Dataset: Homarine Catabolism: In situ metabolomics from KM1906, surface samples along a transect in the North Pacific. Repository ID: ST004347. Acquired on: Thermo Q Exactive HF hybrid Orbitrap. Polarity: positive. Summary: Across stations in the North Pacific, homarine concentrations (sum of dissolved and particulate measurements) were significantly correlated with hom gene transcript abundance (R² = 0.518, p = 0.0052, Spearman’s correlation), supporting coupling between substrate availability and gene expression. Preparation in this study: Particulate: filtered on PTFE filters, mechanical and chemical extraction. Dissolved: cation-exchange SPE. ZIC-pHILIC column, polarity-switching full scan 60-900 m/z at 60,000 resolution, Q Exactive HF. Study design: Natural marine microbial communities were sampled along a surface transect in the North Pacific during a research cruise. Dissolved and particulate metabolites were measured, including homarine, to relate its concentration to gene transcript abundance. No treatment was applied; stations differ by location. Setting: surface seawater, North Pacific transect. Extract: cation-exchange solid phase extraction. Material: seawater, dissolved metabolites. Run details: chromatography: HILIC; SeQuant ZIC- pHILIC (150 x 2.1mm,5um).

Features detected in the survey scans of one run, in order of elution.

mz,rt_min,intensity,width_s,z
226.211,4.46,1.5e4,23,-
234.206,4.48,1.5e4,13,-
209.102,4.50,2.0e4,46,-
136.076,4.50,1.7e4,37,-
150.055,4.51,1.7e4,36,-
117.139,4.51,1.7e4,81,-
401.888,4.53,1.8e4,36,-
216.160,4.53,1.8e4,62,-
105.070,4.53,1.7e4,36,-
105.045,4.54,4.1e4,180,-
132.121,4.54,2.2e4,58,-
304.176,4.54,1.5e4,13,-
306.181,4.54,1.4e4,10,-
391.961,4.56,2.4e4,38,-
168.946,4.56,2.1e4,63,-
214.984,4.56,1.5e4,28,-
117.111,4.57,2.8e4,28,-
258.170,4.57,2.4e4,30,-
130.109,4.59,2.0e4,19,-
552.871,4.59,1.7e4,28,-
140.011,4.59,1.5e4,16,-
261.144,4.59,1.5e4,19,-
405.135,4.61,3.6e4,46,-
187.999,4.61,2.4e4,22,-
218.936,4.61,2.1e4,47,-
230.085,4.61,1.8e4,50,-
150.128,4.61,1.8e4,38,-
460.270,4.61,1.6e4,34,-
663.454,4.62,1.6e4,17,-
167.082,4.62,1.5e4,8,-
185.117,4.62,1.5e4,13,-
319.055,4.62,1.5e4,13,-
416.374,4.65,1.7e4,9,-
134.118,4.65,1.7e4,32,-
148.035,4.65,1.5e4,6,-
142.004,4.65,1.5e4,48,-
125.082,4.67,2.2e4,166,-
140.071,4.67,1.9e4,37,-
86.055,4.68,2.0e4,13,-
160.023,4.70,1.5e4,22,-
140.959,4.70,1.5e4,10,-
265.177,4.70,1.5e4,10,-
270.038,4.70,1.5e4,25,-
150.085,4.72,2.7e4,18,-
209.013,4.72,1.9e4,77,-
106.066,4.72,1.8e4,20,-
140.082,4.72,1.5e4,7,-
399.395,4.72,1.5e4,18,-
200.968,4.73,1.6e4,41,-
141.113,4.75,4.4e4,4,-
234.918,4.76,1.9e4,12,-
316.189,4.76,1.6e4,35,-
195.077,4.76,1.5e4,18,-
227.307,4.78,2.0e4,119,-
255.075,4.79,1.7e4,44,-
97.042,4.79,1.7e4,28,-
113.079,4.79,1.5e4,15,-
60.058,4.81,1.9e4,65,-
188.128,4.81,1.7e4,15,-
172.133,4.81,1.5e4,9,-
432.239,4.83,1.9e4,46,-
97.992,4.83,1.8e4,70,-
112.112,4.83,1.5e4,18,-
184.038,4.83,1.5e4,29,-
136.062,4.84,7.7e4,31,-
273.976,4.84,3.7e4,16,-
200.128,4.84,1.9e4,84,-
394.353,4.84,1.5e4,32,-
88.022,4.86,1.6e4,74,-
171.102,4.86,1.6e4,10,-
251.223,4.87,1.7e4,34,-
425.267,4.87,1.5e4,14,-
158.097,4.89,1.6e4,40,-
211.200,4.89,1.6e4,44,-
302.306,4.90,1.8e4,77,-
258.279,4.90,1.8e4,14,-
189.066,4.90,1.6e4,5,-
111.081,4.92,2.5e4,36,-
157.170,4.92,1.8e4,56,-
227.302,4.92,1.8e4,9,-
148.039,4.92,1.6e4,52,-
173.129,4.92,1.5e4,22,-
141.047,4.93,3.6e4,30,-
181.015,4.93,1.8e4,58,-
202.144,4.93,1.7e4,11,-
359.205,4.95,2.1e4,33,-
230.065,4.95,1.8e4,23,-
191.053,4.95,1.5e4,8,-
275.278,4.95,1.4e4,23,-
304.176,4.97,1.6e4,14,-
273.254,4.98,1.9e4,58,-
265.178,5.00,1.9e4,8,-
141.091,5.00,1.7e4,46,-
334.311,5.04,1.6e4,18,-
246.243,5.06,2.5e4,11,-
230.085,5.06,1.6e4,11,-
240.233,5.06,1.5e4,20,-
141.114,5.07,7.2e4,30,-
91.124,5.09,1.8e4,25,-
170.154,5.11,1.9e4,42,-
129.066,5.11,1.5e4,10,-
105.034,5.12,1.6e4,10,-
183.186,5.14,4.9e4,37,-
158.081,5.14,1.7e4,50,-
157.170,5.14,1.6e4,12,-
216.020,5.15,4.5e4,33,-
456.884,5.15,2.0e4,27,-
188.128,5.15,1.6e4,8,-
120.056,5.17,4.8e4,12,-
96.056,5.17,4.8e4,13,-
106.066,5.17,2.6e4,22,-
97.051,5.17,2.4e4,9,-
131.043,5.18,5.2e4,35,-
123.056,5.18,3.2e4,10,-
84.056,5.18,3.0e4,16,-
136.076,5.18,1.9e4,19,-
216.160,5.18,1.6e4,8,-
128.144,5.18,1.5e4,9,-
95.019,5.18,1.5e4,18,-
300.998,5.20,4.3e4,35,-
450.184,5.20,2.0e4,21,-
139.076,5.20,1.7e4,22,-
122.072,5.20,1.5e4,7,-
306.181,5.20,1.5e4,22,-
217.159,5.20,1.5e4,8,-
114.067,5.21,5.4e4,31,-
154.119,5.21,5.4e4,25,-
256.166,5.21,3.2e4,60,-
314.148,5.21,2.4e4,11,-
123.941,5.21,2.3e4,30,-
101.080,5.21,1.5e4,13,-
144.077,5.21,1.5e4,13,-
112.112,5.21,1.5e4,9,-
257.153,5.23,6.3e4,36,-
343.154,5.23,2.3e4,112,-
199.054,5.23,1.9e4,130,-
152.128,5.23,1.5e4,43,-
142.004,5.24,1.8e4,31,-
101.108,5.26,3.3e4,87,-
100.040,5.26,2.3e4,31,-
158.097,5.26,1.8e4,17,-
184.038,5.26,1.6e4,14,-
141.984,5.27,2.0e4,63,-
120.081,5.27,1.9e4,42,-
262.172,5.29,2.4e4,20,-
264.160,5.29,2.0e4,33,-
65.027,5.29,1.7e4,19,-
489.011,5.29,1.6e4,20,-
98.090,5.30,3.7e4,5,-
82.066,5.30,1.8e4,17,-
154.086,5.30,1.7e4,35,-
161.093,5.30,1.7e4,10,-
222.149,5.30,1.5e4,10,-
150.091,5.30,1.4e4,34,-
392.288,5.32,5.2e4,67,-
106.053,5.32,3.3e4,27,-
189.066,5.32,2.6e4,20,-
196.080,5.32,1.6e4,7,-
84.045,5.32,1.5e4,17,-
192.945,5.33,6.7e4,39,-
91.030,5.33,6.3e4,342,-
136.994,5.33,5.1e4,21,-
105.045,5.33,3.5e4,7,-
356.280,5.33,2.2e4,7,-
113.060,5.33,2.1e4,33,-
98.061,5.33,1.8e4,44,-
239.096,5.33,1.6e4,20,-
200.968,5.33,1.6e4,9,-
198.149,5.35,2.2e4,16,-
243.207,5.35,2.1e4,183,-
251.985,5.35,2.0e4,46,-
189.149,5.35,1.5e4,8,-
98.091,5.37,5.6e4,5,-
312.230,5.37,4.2e4,39,-
219.048,5.37,3.2e4,21,-
289.249,5.37,2.9e4,20,-
385.976,5.37,2.5e4,28,-
136.112,5.37,2.1e4,18,-
104.107,5.37,1.9e4,10,-
394.353,5.37,1.9e4,6,-
399.109,5.38,3.7e4,66,-
332.186,5.38,3.0e4,43,-
191.111,5.38,3.0e4,36,-
362.900,5.38,2.8e4,33,-
288.113,5.38,2.7e4,19,-
192.123,5.38,2.4e4,6,-
126.092,5.38,2.2e4,15,-
165.139,5.38,2.0e4,16,-
216.066,5.38,1.6e4,7,-
427.109,5.40,3.5e4,23,-
225.135,5.40,2.7e4,13,-
117.066,5.40,2.5e4,38,-
117.111,5.40,2.1e4,7,-
278.212,5.40,1.8e4,40,-
318.300,5.40,1.7e4,32,-
492.324,5.41,6.0e4,252,-
148.994,5.41,4.6e4,42,-
404.032,5.41,3.9e4,23,-
198.128,5.41,2.4e4,59,-
139.112,5.41,1.9e4,20,-
371.327,5.43,2.4e4,48,-
126.128,5.43,1.9e4,56,-
127.075,5.43,1.5e4,60,-
128.071,5.44,3.6e4,28,-
141.510,5.44,3.3e4,13,-
113.071,5.44,2.5e4,17,-
112.112,5.44,1.6e4,5,-
105.045,5.46,4.3e4,11,-
536.166,5.46,2.8e4,12,-
239.128,5.46,2.3e4,6,-
128.144,5.46,1.8e4,8,-
132.066,5.47,6.0e4,24,-
277.922,5.47,5.1e4,34,-
485.866,5.47,2.2e4,23,-
428.276,5.47,2.0e4,58,-
319.055,5.49,5.2e4,48,-
186.185,5.49,2.6e4,28,-
122.060,5.49,1.8e4,6,-
358.234,5.50,2.4e4,19,-
208.170,5.50,2.2e4,70,-
493.328,5.50,2.2e4,7,-
384.359,5.52,4.3e4,35,-
420.332,5.52,4.2e4,74,-
151.092,5.53,3.2e4,24,-
156.991,5.53,2.6e4,23,-
134.090,5.55,4.2e4,35,-
193.002,5.55,3.9e4,158,-
250.051,5.55,2.9e4,7,-
101.060,5.55,2.6e4,15,-
113.079,5.55,2.5e4,17,-
124.004,5.55,1.8e4,6,-
119.061,5.56,5.0e4,17,-
96.077,5.56,3.1e4,27,-
126.066,5.56,3.0e4,21,-
219.048,5.56,2.8e4,24,-
140.986,5.56,2.6e4,10,-
84.081,5.56,2.1e4,13,-
189.066,5.58,3.3e4,12,-
78.035,5.58,3.0e4,35,-
99.092,5.58,2.9e4,10,-
116.053,5.58,2.5e4,199,-
79.042,5.58,2.2e4,14,-
60.058,5.58,1.7e4,6,-
143.081,5.59,7.7e4,30,-
336.326,5.59,5.6e4,95,-
73.077,5.59,5.2e4,50,-
228.232,5.59,4.3e4,340,-
71.069,5.59,3.1e4,15,-
314.148,5.59,2.9e4,12,-
133.084,5.59,2.9e4,15,-
128.107,5.59,2.4e4,9,-
251.223,5.59,2.2e4,15,-
124.026,5.59,2.0e4,5,-
312.041,5.61,5.5e4,227,-
62.982,5.61,3.8e4,7,-
339.088,5.61,2.6e4,14,-
84.058,5.62,2.8e4,135,-
227.304,5.65,3.8e4,19,-
180.096,5.65,2.9e4,25,-
324.217,5.65,2.8e4,65,-
199.054,5.65,1.9e4,8,-
200.133,5.67,7.3e4,16,-
131.082,5.67,4.9e4,26,-
140.640,5.67,4.4e4,17,-
343.154,5.67,2.8e4,12,-
117.111,5.67,2.2e4,14,-
261.121,5.68,6.7e4,161,-
141.510,5.68,4.8e4,15,-
536.167,5.68,2.7e4,20,-
97.065,5.68,2.2e4,9,-
80.050,5.70,7.7e4,15,-
343.296,5.70,5.9e4,195,-
335.979,5.70,4.1e4,17,-
248.164,5.71,2.8e4,55,-
139.050,5.71,2.7e4,7,-
340.268,5.73,6.7e4,71,-
207.018,5.73,5.0e4,260,-
127.050,5.73,5.0e4,31,-
286.213,5.73,4.2e4,49,-
141.510,5.73,3.3e4,8,-
357.099,5.73,3.1e4,54,-
84.057,5.73,2.6e4,18,-
482.406,5.73,2.6e4,9,-
86.036,5.73,1.8e4,8,-
230.248,5.74,6.7e4,256,-
166.086,5.74,3.4e4,14,-
117.103,5.74,3.4e4,15,-
244.264,5.74,3.1e4,70,-
126.066,5.74,3.0e4,18,-
208.935,5.74,2.0e4,8,-
141.162,5.76,4.8e4,9,-
226.160,5.76,3.7e4,28,-
213.094,5.76,2.2e4,27,-
124.027,5.76,1.8e4,4,-
125.091,5.77,5.4e4,280,-
398.374,5.77,2.4e4,25,-
140.987,5.79,3.2e4,5,-
202.180,5.79,3.1e4,14,-
114.105,5.79,2.8e4,13,-
97.051,5.79,2.7e4,20,-
105.045,5.80,4.0e4,43,-
120.056,5.80,3.4e4,16,-
99.092,5.80,3.2e4,8,-
85.051,5.80,2.3e4,19,-
62.044,5.80,1.9e4,16,-
709.516,5.82,2.3e4,32,-
68.050,5.82,2.2e4,25,-
208.181,5.83,2.0e4,12,-
191.128,5.83,1.8e4,31,-
88.022,5.83,1.8e4,7,-
112.113,5.83,1.6e4,6,-
102.067,5.85,4.0e4,19,-
289.249,5.85,3.0e4,16,-
96.056,5.85,2.9e4,17,-
110.060,5.85,2.6e4,30,-
355.935,5.85,2.3e4,41,-
178.123,5.85,2.2e4,24,-
209.013,5.85,2.0e4,10,-
123.056,5.85,2.0e4,8,-
130.086,5.87,5.3e4,52,-
121.072,5.87,3.2e4,14,-
469.938,5.87,2.0e4,6,-
227.301,5.88,3.3e4,22,-
475.298,5.88,2.6e4,44,-
186.186,5.88,2.4e4,21,-
128.107,5.88,2.3e4,39,-
243.207,5.88,2.2e4,65,-
114.067,5.88,2.1e4,30,-
126.128,5.88,2.1e4,9,-
234.918,5.88,2.0e4,5,-
122.060,5.88,2.0e4,15,-
227.201,5.88,1.8e4,79,-
234.134,5.88,1.8e4,10,-
314.147,5.90,2.4e4,61,-
113.079,5.90,2.3e4,27,-
125.082,5.90,2.1e4,85,-
399.891,5.90,2.1e4,18,-
199.054,5.90,1.9e4,8,-
432.239,5.90,1.7e4,10,-
157.097,5.90,1.7e4,10,-
680.481,5.91,2.6e4,17,-
225.135,5.91,2.5e4,33,-
304.248,5.91,2.3e4,54,-
152.128,5.91,2.3e4,28,-
215.164,5.91,1.7e4,6,-
170.154,5.91,1.7e4,38,-
384.146,5.91,1.6e4,32,-
73.040,5.91,1.5e4,12,-
91.030,5.93,5.6e4,187,-
493.328,5.93,2.0e4,54,-
101.080,5.93,1.9e4,60,-
89.060,5.93,1.6e4,43,-
200.968,5.93,1.6e4,14,-
401.887,5.94,1.7e4,18,-
552.871,5.94,1.6e4,22,-
311.149,5.94,1.6e4,9,-
63.064,5.96,1.7e4,28,-
290.269,5.97,6.2e4,56,-
186.149,5.97,2.2e4,74,-
425.267,5.97,1.8e4,15,-
416.374,5.97,1.7e4,41,-
113.060,5.97,1.7e4,31,-
394.353,5.97,1.6e4,14,-
84.081,5.99,2.4e4,31,-
137.107,5.99,2.0e4,43,-
258.279,6.00,1.7e4,22,-
101.060,6.02,2.2e4,34,-
125.096,6.02,2.0e4,15,-
83.086,6.02,1.7e4,10,-
210.029,6.03,1.7e4,8,-
139.988,6.05,5.1e4,100,-
234.185,6.05,4.0e4,133,-
243.055,6.05,2.6e4,24,-
183.149,6.05,2.5e4,42,-
199.054,6.05,1.6e4,16,-
356.280,6.05,1.6e4,38,-
195.027,6.06,5.8e4,36,-
357.099,6.06,3.1e4,31,-
129.102,6.06,2.0e4,87,-
264.160,6.06,1.7e4,22,-
154.050,6.06,1.5e4,19,-
275.175,6.06,1.5e4,21,-
173.130,6.08,2.5e4,17,-
120.081,6.08,2.1e4,21,-
133.064,6.08,1.5e4,11,-
126.055,6.08,1.5e4,12,-
278.203,6.10,1.7e4,15,-
313.176,6.11,2.6e4,57,-
128.144,6.11,2.5e4,45,-
214.984,6.11,1.9e4,12,-
189.149,6.11,1.5e4,28,-
275.278,6.13,1.8e4,45,-
140.082,6.13,1.7e4,28,-
185.154,6.13,1.5e4,18,-
126.128,6.13,1.5e4,16,-
256.059,6.13,1.5e4,9,-
202.144,6.13,1.5e4,20,-
160.133,6.14,1.6e4,36,-
127.125,6.16,2.5e4,21,-
242.223,6.17,1.9e4,42,-
